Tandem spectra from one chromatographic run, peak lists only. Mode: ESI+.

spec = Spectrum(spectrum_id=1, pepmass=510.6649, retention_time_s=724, peak_list={123.0645: 17, 135.0289: 17, 172.1470: 16, 186.1224: 17, 215.1367: 16, 215.1688: 18, 256.3036: 18, 286.3540: 19, 323.2486: 24, 417.4186: 16, 443.3937: 22, 508.3515: 27, 508.4298: 38, 508.6761: 100})

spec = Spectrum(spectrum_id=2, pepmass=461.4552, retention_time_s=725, peak_list={163.1025: 29, 197.2098: 29, 259.1692: 57, 293.2289: 30, 303.2589: 33, 319.2494: 39, 323.1770: 29, 347.2332: 61, 377.2866: 32, 443.4330: 35, 458.4570: 32, 459.3223: 38, 459.3879: 68, 459.4335: 100})

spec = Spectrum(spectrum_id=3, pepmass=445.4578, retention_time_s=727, peak_list={179.0206: 100, 195.1298: 79, 205.1602: 75, 214.0817: 98, 245.1196: 79, 261.2219: 84, 283.2069: 79, 305.1858: 77, 376.2972: 87, 389.2497: 77, 399.3075: 93, 443.3159: 85, 443.3849: 95, 443.4297: 97})

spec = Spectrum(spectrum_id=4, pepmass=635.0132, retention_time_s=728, peak_list={133.1184: 5, 158.9926: 33, 193.1169: 5, 226.9929: 100, 227.9983: 7, 278.2645: 6, 294.2389: 5, 294.9904: 6, 315.2117: 5, 345.3471: 5, 362.9974: 7, 505.9583: 5, 525.4389: 6, 631.6468: 7})

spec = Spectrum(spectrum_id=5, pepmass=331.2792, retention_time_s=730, peak_list={91.0364: 70, 108.0001: 100, 121.0895: 72, 123.1019: 65, 149.0882: 68, 167.1671: 68, 236.1903: 72, 263.1656: 62, 263.1946: 93, 265.2264: 67, 268.3148: 72, 273.1678: 75, 273.2047: 73, 283.2140: 62})

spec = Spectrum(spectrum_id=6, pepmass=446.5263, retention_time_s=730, peak_list={107.9885: 61, 161.0882: 65, 179.0185: 100, 193.1215: 74, 205.1201: 61, 221.0838: 61, 225.1569: 63, 226.9975: 89, 233.1564: 68, 273.2705: 62, 276.2266: 62, 385.2781: 73, 399.3095: 88, 429.3729: 80})

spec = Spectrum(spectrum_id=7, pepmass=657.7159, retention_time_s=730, peak_list={123.0600: 29, 158.9928: 44, 216.1806: 29, 243.9805: 29, 277.2285: 28, 363.0043: 41, 557.6328: 41, 558.6277: 35, 654.7058: 51, 655.6160: 37, 655.6536: 86, 655.6984: 84, 655.7344: 32, 657.7087: 100})

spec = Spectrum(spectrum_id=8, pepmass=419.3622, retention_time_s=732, peak_list={147.0105: 14, 148.0113: 16, 158.9915: 28, 172.2128: 15, 194.9890: 14, 320.2612: 14, 324.2524: 14, 357.2294: 18, 359.3303: 16, 401.3797: 15, 403.3122: 20, 417.3285: 34, 417.3770: 19, 419.3591: 100})

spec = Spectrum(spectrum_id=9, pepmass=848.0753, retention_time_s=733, peak_list={253.1487: 30, 295.0066: 25, 311.2370: 25, 337.0086: 33, 355.2734: 25, 356.9486: 30, 362.9859: 37, 509.9836: 26, 517.1600: 28, 522.6899: 99, 523.6919: 100, 560.3151: 26, 653.1345: 26, 845.7729: 29})

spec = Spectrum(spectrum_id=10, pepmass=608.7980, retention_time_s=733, peak_list={101.8820: 62, 158.9935: 60, 185.1462: 62, 200.9803: 74, 237.1909: 61, 284.3392: 85, 300.2914: 62, 303.2061: 65, 347.2717: 64, 520.6703: 100, 521.6762: 70, 559.4673: 66, 606.5167: 64, 606.7303: 72})

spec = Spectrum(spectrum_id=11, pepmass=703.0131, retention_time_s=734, peak_list={195.1696: 6, 226.9908: 100, 273.1978: 6, 294.9899: 11, 295.0404: 9, 295.9962: 8, 362.9887: 42, 363.9887: 7, 430.9907: 8, 498.9963: 6, 502.9658: 7, 699.6633: 9, 700.6619: 6, 700.7300: 6})

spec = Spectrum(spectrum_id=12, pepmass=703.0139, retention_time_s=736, peak_list={158.9973: 10, 227.0020: 100, 228.0030: 8, 229.0024: 9, 233.1676: 10, 295.0074: 17, 309.1914: 10, 363.0080: 31, 431.0150: 13, 699.7405: 14, 699.7896: 16, 700.7567: 9, 700.7942: 11, 701.1233: 9})

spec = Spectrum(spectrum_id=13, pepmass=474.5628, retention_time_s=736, peak_list={107.8467: 40, 116.0804: 50, 172.1544: 100, 203.1564: 45, 235.1870: 42, 263.1909: 47, 269.1889: 43, 279.2117: 64, 375.2927: 47, 375.3394: 45, 421.3186: 47, 428.3175: 42, 429.3218: 43, 456.3836: 55})

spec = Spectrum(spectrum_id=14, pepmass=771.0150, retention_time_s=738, peak_list={123.1296: 12, 227.0031: 100, 228.0095: 14, 296.2329: 13, 349.2397: 11, 363.0110: 74, 364.0209: 16, 431.0167: 46, 522.7138: 26, 522.7575: 13, 591.5161: 11, 767.8313: 17, 767.9017: 21, 768.8585: 23})

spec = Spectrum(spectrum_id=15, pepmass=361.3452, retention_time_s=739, peak_list={111.1114: 42, 128.0953: 42, 159.0012: 100, 183.1103: 41, 227.0109: 43, 233.1823: 44, 235.1896: 40, 264.2281: 38, 274.2776: 38, 301.3042: 44, 305.2803: 42, 306.2409: 61, 317.3860: 47, 359.3036: 68})

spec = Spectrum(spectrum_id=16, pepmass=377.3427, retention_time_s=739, peak_list={111.0694: 38, 112.9442: 34, 126.0021: 34, 152.1511: 35, 206.1714: 37, 219.1507: 41, 219.1949: 38, 240.0806: 40, 275.2708: 39, 317.1981: 36, 318.2944: 48, 358.0886: 39, 362.2969: 36, 375.3300: 100})

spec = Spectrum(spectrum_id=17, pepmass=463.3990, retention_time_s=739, peak_list={111.0694: 31, 123.0656: 43, 159.0005: 54, 203.1509: 30, 227.0057: 40, 235.1591: 32, 291.2285: 31, 337.2537: 30, 347.3404: 31, 405.3139: 36, 418.1994: 30, 461.3510: 52, 461.3859: 72, 461.4280: 100})

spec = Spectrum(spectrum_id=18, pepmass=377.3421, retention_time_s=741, peak_list={49.9424: 41, 165.0860: 47, 169.1230: 44, 171.1116: 44, 204.2174: 45, 251.1748: 41, 257.2170: 40, 306.2946: 52, 311.2542: 47, 317.2384: 59, 317.2811: 40, 319.2537: 40, 343.2702: 40, 375.3251: 100})

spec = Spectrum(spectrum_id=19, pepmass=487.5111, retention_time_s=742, peak_list={109.1210: 24, 153.0997: 23, 162.9696: 26, 333.3430: 25, 337.9596: 24, 377.3520: 28, 427.3352: 28, 431.4267: 26, 432.4029: 27, 441.4043: 28, 484.5677: 26, 485.4010: 52, 485.4831: 50, 487.5089: 100})

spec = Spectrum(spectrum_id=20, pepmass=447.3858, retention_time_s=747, peak_list={107.9837: 12, 123.0662: 12, 179.0204: 16, 245.1217: 10, 258.1995: 9, 291.2212: 12, 319.2496: 11, 349.2719: 9, 387.3988: 13, 391.2950: 11, 445.3563: 13, 445.4182: 26, 445.4576: 26, 447.3846: 100})

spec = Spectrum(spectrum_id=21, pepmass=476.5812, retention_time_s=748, peak_list={195.1374: 11, 235.1716: 21, 265.1606: 13, 315.2434: 14, 316.2621: 13, 361.3148: 12, 387.4615: 12, 406.4280: 12, 428.4557: 12, 430.4604: 12, 473.3822: 16, 474.3842: 12, 474.5015: 29, 476.5826: 100})

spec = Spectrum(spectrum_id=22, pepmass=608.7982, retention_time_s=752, peak_list={193.1259: 37, 195.1811: 34, 217.0313: 39, 227.0021: 100, 281.8217: 43, 305.3289: 38, 361.3692: 54, 363.2901: 38, 520.7079: 99, 521.6942: 96, 539.4304: 38, 605.5416: 84, 605.7702: 35, 606.5262: 45})

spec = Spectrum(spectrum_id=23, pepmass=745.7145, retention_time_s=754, peak_list={115.0686: 68, 226.9962: 72, 295.2134: 59, 385.2981: 58, 404.9860: 62, 420.9858: 62, 496.4058: 56, 522.6865: 100, 633.5570: 56, 742.6042: 90, 743.5859: 65, 743.6283: 61, 743.7221: 89, 743.7710: 63})

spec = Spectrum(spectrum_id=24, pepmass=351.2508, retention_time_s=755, peak_list={123.0648: 40, 123.1001: 32, 137.0772: 35, 151.1687: 29, 181.1866: 30, 195.1332: 35, 203.1321: 30, 205.1884: 52, 207.1346: 29, 226.1642: 33, 261.2343: 31, 293.1873: 42, 349.2498: 100, 349.3338: 32})

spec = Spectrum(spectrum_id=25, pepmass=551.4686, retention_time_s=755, peak_list={212.1519: 30, 228.2726: 47, 230.9698: 29, 244.2972: 33, 256.3093: 46, 266.3322: 36, 317.9805: 29, 338.3319: 29, 489.4732: 31, 534.6317: 31, 548.5663: 35, 548.7117: 47, 549.4749: 61, 549.7000: 100})

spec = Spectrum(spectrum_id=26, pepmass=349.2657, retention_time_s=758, peak_list={79.0022: 63, 158.0600: 57, 180.1128: 64, 193.1189: 57, 197.1225: 64, 223.0312: 72, 248.1285: 60, 249.1957: 69, 288.1848: 61, 292.2174: 64, 292.2777: 64, 333.2361: 88, 347.2540: 96, 347.3188: 100})

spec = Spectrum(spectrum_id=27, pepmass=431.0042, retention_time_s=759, peak_list={90.9941: 15, 151.1698: 16, 158.9884: 100, 219.1413: 17, 226.9851: 49, 227.0670: 15, 227.9887: 18, 265.1909: 15, 317.2372: 15, 373.2990: 29, 413.3512: 17, 429.3084: 22, 429.3224: 22, 429.3500: 31})

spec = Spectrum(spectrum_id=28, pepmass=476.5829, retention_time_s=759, peak_list={56.9677: 48, 118.1132: 55, 123.0570: 49, 135.0261: 59, 193.1181: 47, 275.2075: 49, 279.2019: 56, 389.3859: 49, 405.3671: 53, 473.3987: 76, 473.4796: 57, 474.3639: 53, 474.4242: 73, 474.4765: 100})

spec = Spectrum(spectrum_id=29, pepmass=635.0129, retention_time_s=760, peak_list={151.1750: 6, 158.9933: 17, 200.1522: 6, 207.1366: 9, 226.9932: 100, 227.9970: 7, 294.9945: 10, 307.2990: 6, 309.2245: 7, 311.3598: 6, 361.2335: 7, 362.9934: 6, 391.3255: 7, 632.5170: 8})

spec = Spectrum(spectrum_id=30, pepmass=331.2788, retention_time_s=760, peak_list={102.9629: 72, 123.1059: 87, 154.1137: 91, 160.1389: 74, 169.1614: 74, 187.1224: 96, 203.1539: 68, 258.1799: 83, 264.1790: 72, 265.1894: 68, 271.2197: 72, 288.8408: 70, 329.1827: 91, 329.2409: 100})

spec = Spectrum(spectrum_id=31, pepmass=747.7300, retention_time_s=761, peak_list={226.9925: 40, 243.0598: 18, 249.1549: 18, 265.1829: 25, 265.2704: 18, 279.2470: 18, 297.1984: 22, 431.0001: 24, 509.6700: 18, 522.6912: 20, 679.5757: 25, 745.6879: 55, 745.9782: 21, 747.7193: 100})

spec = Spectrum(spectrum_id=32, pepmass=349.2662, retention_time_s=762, peak_list={122.1155: 36, 123.0631: 41, 135.0325: 39, 137.1246: 34, 191.1460: 48, 193.1353: 46, 204.1821: 35, 251.1761: 42, 259.2077: 35, 263.2225: 35, 271.2036: 33, 333.1461: 45, 347.2792: 100, 347.3317: 37})

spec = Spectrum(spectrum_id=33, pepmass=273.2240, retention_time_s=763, peak_list={107.0860: 14, 135.0831: 23, 137.1219: 29, 166.1070: 22, 170.1357: 5, 183.1329: 34, 200.1436: 22, 219.2192: 33, 223.2842: 28, 223.9062: 19, 273.2274: 100})

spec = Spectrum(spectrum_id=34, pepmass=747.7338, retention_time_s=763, peak_list={113.0833: 10, 150.0872: 13, 271.0403: 13, 339.1157: 11, 363.0007: 13, 522.6878: 10, 522.6965: 12, 523.7076: 19, 534.4136: 11, 677.5462: 14, 744.6115: 14, 744.6558: 13, 745.7113: 24, 747.7370: 100})

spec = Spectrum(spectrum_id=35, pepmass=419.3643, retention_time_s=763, peak_list={121.1009: 10, 137.0846: 11, 155.1030: 10, 199.1340: 16, 230.1653: 11, 237.0896: 13, 249.2380: 11, 281.1606: 10, 292.2139: 10, 357.3098: 16, 359.2940: 11, 417.3466: 21, 417.3816: 48, 419.3644: 100})

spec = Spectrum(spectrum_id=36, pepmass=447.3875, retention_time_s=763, peak_list={147.1553: 9, 214.0135: 9, 221.1893: 8, 331.2696: 8, 355.3021: 8, 359.3573: 10, 414.7328: 9, 431.3971: 10, 445.3463: 16, 445.3763: 17, 445.4319: 26, 445.4412: 10, 445.4559: 32, 447.3872: 100})

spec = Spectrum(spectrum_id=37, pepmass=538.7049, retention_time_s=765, peak_list={107.9858: 14, 123.0623: 14, 235.1761: 15, 257.3158: 21, 276.1609: 13, 284.3481: 66, 285.3387: 19, 405.3694: 16, 471.3949: 13, 495.3882: 14, 520.6723: 13, 535.6838: 18, 536.7173: 100, 536.9501: 21})

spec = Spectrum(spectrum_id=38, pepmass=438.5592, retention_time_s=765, peak_list={137.0782: 66, 149.0496: 100, 158.9959: 69, 179.1377: 82, 234.2796: 66, 243.9902: 64, 265.2463: 66, 283.1675: 68, 304.2521: 74, 310.2333: 80, 365.2647: 70, 436.2779: 75, 436.3564: 79, 436.3940: 78})

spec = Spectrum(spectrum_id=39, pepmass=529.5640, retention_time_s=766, peak_list={191.1381: 62, 226.9893: 67, 232.2532: 60, 247.0979: 54, 287.9073: 59, 317.2287: 68, 321.2957: 55, 377.3034: 61, 427.3188: 55, 473.3481: 62, 526.4169: 65, 527.4294: 70, 527.4612: 97, 527.4929: 100})

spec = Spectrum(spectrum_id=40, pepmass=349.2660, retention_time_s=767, peak_list={109.1179: 56, 111.1000: 53, 123.0694: 60, 125.0417: 60, 133.1229: 67, 185.1727: 72, 189.9265: 72, 193.1190: 100, 205.0791: 61, 212.1423: 54, 235.1652: 70, 263.1961: 60, 307.2529: 56, 347.3152: 56})

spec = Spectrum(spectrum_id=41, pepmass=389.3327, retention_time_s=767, peak_list={123.1186: 69, 125.0409: 66, 129.1154: 77, 145.0033: 83, 148.1407: 74, 151.1267: 71, 165.1210: 66, 179.0195: 61, 231.8889: 64, 277.1846: 64, 317.1740: 63, 333.2026: 76, 333.2281: 90, 387.3163: 100})

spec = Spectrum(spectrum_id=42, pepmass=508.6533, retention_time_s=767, peak_list={141.1535: 39, 142.0868: 36, 251.1739: 46, 277.2240: 32, 310.0468: 37, 353.3880: 32, 371.2374: 38, 376.3687: 33, 393.3021: 57, 476.3809: 32, 479.9324: 34, 493.3683: 34, 505.4316: 90, 506.4292: 100})

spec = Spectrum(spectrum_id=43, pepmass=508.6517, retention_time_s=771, peak_list={158.9900: 28, 195.2206: 25, 197.8435: 26, 238.9958: 25, 321.2500: 25, 371.7003: 25, 375.3144: 31, 443.4272: 27, 446.3496: 37, 474.9112: 27, 492.6853: 26, 505.4395: 82, 506.4385: 100, 506.5356: 36})

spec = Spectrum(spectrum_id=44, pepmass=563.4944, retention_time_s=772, peak_list={123.1390: 15, 158.9929: 50, 163.1800: 10, 226.9955: 100, 235.1788: 10, 256.3151: 22, 284.3500: 20, 305.2262: 10, 492.4070: 11, 499.5349: 14, 561.1440: 10, 561.4279: 16, 561.4673: 23, 561.5278: 25})

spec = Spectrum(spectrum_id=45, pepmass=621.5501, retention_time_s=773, peak_list={97.1174: 67, 114.1103: 62, 223.1376: 61, 226.9961: 100, 245.1272: 54, 335.2155: 54, 352.9512: 56, 386.1987: 61, 421.2161: 55, 485.4837: 54, 508.6553: 65, 619.3537: 56, 619.4778: 77, 619.5143: 85})

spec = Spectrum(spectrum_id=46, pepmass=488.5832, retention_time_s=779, peak_list={135.0374: 70, 147.0747: 80, 203.1501: 62, 227.0078: 69, 234.2143: 64, 251.2273: 60, 331.2337: 81, 333.2533: 63, 375.2900: 58, 384.3683: 63, 431.4389: 95, 431.4533: 60, 433.4645: 62, 486.5289: 100})

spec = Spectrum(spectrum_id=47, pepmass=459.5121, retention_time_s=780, peak_list={123.0741: 64, 138.1219: 59, 189.1333: 57, 227.0113: 57, 291.2295: 58, 331.3073: 86, 359.2286: 60, 373.3349: 90, 401.4010: 83, 402.3853: 59, 413.4405: 63, 428.8355: 58, 457.4357: 100, 457.4714: 66})

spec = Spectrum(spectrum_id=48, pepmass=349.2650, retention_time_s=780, peak_list={132.1360: 100, 182.1299: 69, 195.1046: 88, 223.1359: 79, 230.2442: 73, 235.1814: 92, 242.1801: 98, 246.1800: 87, 251.1770: 83, 272.1528: 71, 278.1054: 77, 291.2200: 90, 293.2091: 71, 294.1916: 77})

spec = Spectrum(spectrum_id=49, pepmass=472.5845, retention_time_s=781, peak_list={116.0765: 39, 158.9988: 100, 172.1508: 85, 195.1351: 59, 206.1268: 40, 226.1430: 41, 293.1887: 41, 301.1939: 39, 315.3751: 52, 345.2521: 50, 415.4123: 71, 417.3863: 76, 431.4079: 48, 469.4098: 41})

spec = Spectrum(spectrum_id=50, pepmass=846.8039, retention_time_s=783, peak_list={185.1828: 67, 251.2067: 58, 279.1380: 88, 337.2310: 53, 339.3599: 64, 362.9922: 100, 397.3028: 64, 403.1882: 56, 413.2580: 67, 430.9908: 95, 441.3352: 60, 447.3981: 59, 522.6931: 75, 843.9153: 88})

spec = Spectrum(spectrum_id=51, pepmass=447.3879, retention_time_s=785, peak_list={47.0506: 13, 138.1177: 12, 238.1737: 14, 249.1658: 15, 317.2338: 13, 317.2610: 13, 341.2951: 13, 351.3181: 14, 385.2871: 15, 445.2590: 12, 445.3688: 35, 445.4240: 29, 445.4527: 34, 447.3848: 100})

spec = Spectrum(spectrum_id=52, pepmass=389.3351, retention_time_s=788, peak_list={139.1457: 11, 150.0242: 9, 153.1217: 10, 175.1287: 14, 183.0987: 10, 197.1652: 12, 309.1794: 9, 329.2522: 9, 331.2671: 10, 350.2096: 10, 355.0125: 9, 387.2617: 9, 387.3304: 14, 389.3391: 100})

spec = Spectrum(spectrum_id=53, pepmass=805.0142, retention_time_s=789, peak_list={158.9937: 23, 226.9987: 100, 242.9766: 15, 294.9995: 13, 295.2160: 14, 303.1791: 13, 363.0025: 55, 363.2621: 13, 394.9493: 13, 431.0053: 51, 516.0029: 13, 567.0133: 33, 703.0272: 13, 771.0229: 13})

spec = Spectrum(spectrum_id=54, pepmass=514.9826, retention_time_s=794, peak_list={106.9708: 88, 189.1253: 88, 227.0017: 78, 231.1449: 96, 275.2270: 82, 289.1996: 88, 303.1750: 78, 311.0372: 88, 330.0001: 96, 335.2529: 78, 346.4200: 80, 377.3485: 94, 392.9061: 100, 513.3597: 100})

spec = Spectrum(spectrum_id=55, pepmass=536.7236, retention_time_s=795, peak_list={109.8468: 26, 121.0874: 23, 140.1729: 21, 214.9631: 45, 253.1195: 25, 269.0115: 24, 271.1443: 24, 390.8374: 21, 396.9804: 23, 474.2758: 21, 508.6582: 21, 520.5286: 21, 533.4394: 21, 536.7247: 100})

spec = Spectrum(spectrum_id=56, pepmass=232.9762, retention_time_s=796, peak_list={96.9458: 36, 112.9433: 70, 127.0689: 41, 136.0954: 34, 140.9474: 42, 141.9435: 43, 158.9592: 100, 160.9624: 34, 170.9591: 34, 176.9798: 63, 188.9830: 39, 192.9604: 39, 203.8971: 38, 231.1438: 36})

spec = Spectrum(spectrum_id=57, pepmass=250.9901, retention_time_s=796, peak_list={95.1030: 36, 98.9417: 27, 113.0194: 30, 135.0756: 38, 140.9451: 100, 156.9597: 35, 158.9602: 79, 162.9711: 37, 163.0398: 36, 168.0696: 31, 178.9703: 30, 199.9487: 41, 232.9085: 34, 236.9141: 31})

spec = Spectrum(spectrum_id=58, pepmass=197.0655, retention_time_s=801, peak_list={107.0079: 40, 113.9652: 44, 122.0332: 49, 128.9787: 100, 130.9915: 44, 132.0050: 43, 136.9466: 44, 138.9912: 47, 155.9116: 42, 156.0185: 41, 157.0059: 43, 175.0326: 42, 177.0175: 44, 194.9368: 43})

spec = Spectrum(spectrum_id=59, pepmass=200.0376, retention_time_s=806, peak_list={101.9720: 26, 116.9960: 30, 117.9604: 28, 120.9766: 72, 122.9750: 42, 125.0531: 27, 138.9938: 52, 140.9922: 32, 154.9983: 28, 156.9877: 100, 157.0076: 31, 158.9975: 27, 175.0186: 25, 194.9479: 25})

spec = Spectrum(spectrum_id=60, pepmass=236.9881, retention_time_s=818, peak_list={116.9573: 46, 121.1246: 41, 128.0873: 43, 134.9716: 39, 136.9505: 100, 138.9900: 39, 158.1389: 43, 162.9407: 36, 177.8749: 45, 178.9650: 45, 195.9525: 42, 198.9673: 96, 223.1853: 38, 234.9967: 37})

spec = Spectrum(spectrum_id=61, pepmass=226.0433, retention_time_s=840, peak_list={100.9644: 52, 120.9791: 88, 122.9925: 49, 124.0335: 51, 138.9913: 100, 142.0573: 55, 148.9732: 45, 157.0058: 63, 159.0238: 49, 168.9507: 46, 171.0137: 60, 175.0247: 64, 178.9490: 50, 185.0107: 53})

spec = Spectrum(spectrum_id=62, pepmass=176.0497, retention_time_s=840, peak_list={94.9168: 66, 115.9885: 64, 116.9573: 50, 120.9722: 55, 122.9761: 55, 136.9559: 42, 138.9924: 87, 139.9891: 50, 140.9811: 58, 141.9814: 50, 143.0126: 78, 155.9265: 54, 157.0052: 100, 158.9961: 62})

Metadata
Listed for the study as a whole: Acropora, Porites
MS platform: maXis
Transect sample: B
Material: coral or algae tissue disc
Setting: Malden island
Method: maXis qTOF positive mode
Extract: 70% methanol
Study: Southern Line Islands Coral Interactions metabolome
